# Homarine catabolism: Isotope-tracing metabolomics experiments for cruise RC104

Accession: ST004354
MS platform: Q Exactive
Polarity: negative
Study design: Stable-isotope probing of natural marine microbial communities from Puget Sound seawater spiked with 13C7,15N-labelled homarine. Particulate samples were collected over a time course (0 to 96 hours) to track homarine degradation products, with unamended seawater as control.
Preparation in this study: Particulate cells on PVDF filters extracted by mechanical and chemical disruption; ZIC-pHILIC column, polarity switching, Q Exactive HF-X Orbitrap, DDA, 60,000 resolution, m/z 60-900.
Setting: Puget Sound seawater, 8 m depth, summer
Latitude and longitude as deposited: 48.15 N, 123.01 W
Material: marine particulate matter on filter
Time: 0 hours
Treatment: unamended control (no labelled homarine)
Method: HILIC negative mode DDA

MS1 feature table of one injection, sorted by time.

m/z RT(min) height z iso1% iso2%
117.0194 19.04 3.7e4 - - -
120.0191 19.04 3.5e4 - - -
185.0825 19.04 2.9e4 - - -
84.0271 19.04 2.1e4 - - -
210.0778 19.04 1.8e4 - - -
79.0288 19.04 1.7e4 - - -
212.0254 19.04 1.4e4 - - -
165.0184 19.04 1.4e4 - - -
155.0353 19.04 1.4e4 - - -
123.0301 19.04 1.3e4 - - -
149.0345 19.04 1.3e4 - - -
224.9271 19.04 1.3e4 - - -
232.9643 19.06 1.1e4 - - -
121.0282 19.08 3.3e4 - - -
298.9031 19.08 1.5e4 - - -
248.9650 19.10 2.4e4 - - -
296.8972 19.10 2.4e4 - - -
300.9237 19.10 1.5e4 - - -
143.0702 19.10 1.3e4 - - -
168.0768 19.10 1.2e4 - - -
261.9129 19.12 2.4e4 - - -
262.9014 19.15 2.5e4 - - -
220.9440 19.15 1.9e4 - - -
314.8807 19.15 1.4e4 - - -
262.4134 19.15 1.4e4 - - -
275.8907 19.15 1.4e4 - - -
61.1150 19.19 7.2e4 - - -
141.0003 19.19 6.3e4 - - -
76.9867 19.19 4.5e4 - - -
76.0027 19.19 2.3e4 - - -
88.0027 19.19 2.0e4 - - -
92.9661 19.19 1.7e4 - - -
203.0569 19.19 1.5e4 - - -
167.0564 19.19 1.3e4 - - -
82.0478 19.19 1.3e4 - - -
181.0721 19.19 1.2e4 - - -
61.0166 19.21 8.0e4 - - -
114.0184 19.21 4.8e4 - - -
96.0441 19.21 1.3e4 - - -
250.9219 19.23 1.8e4 - - -
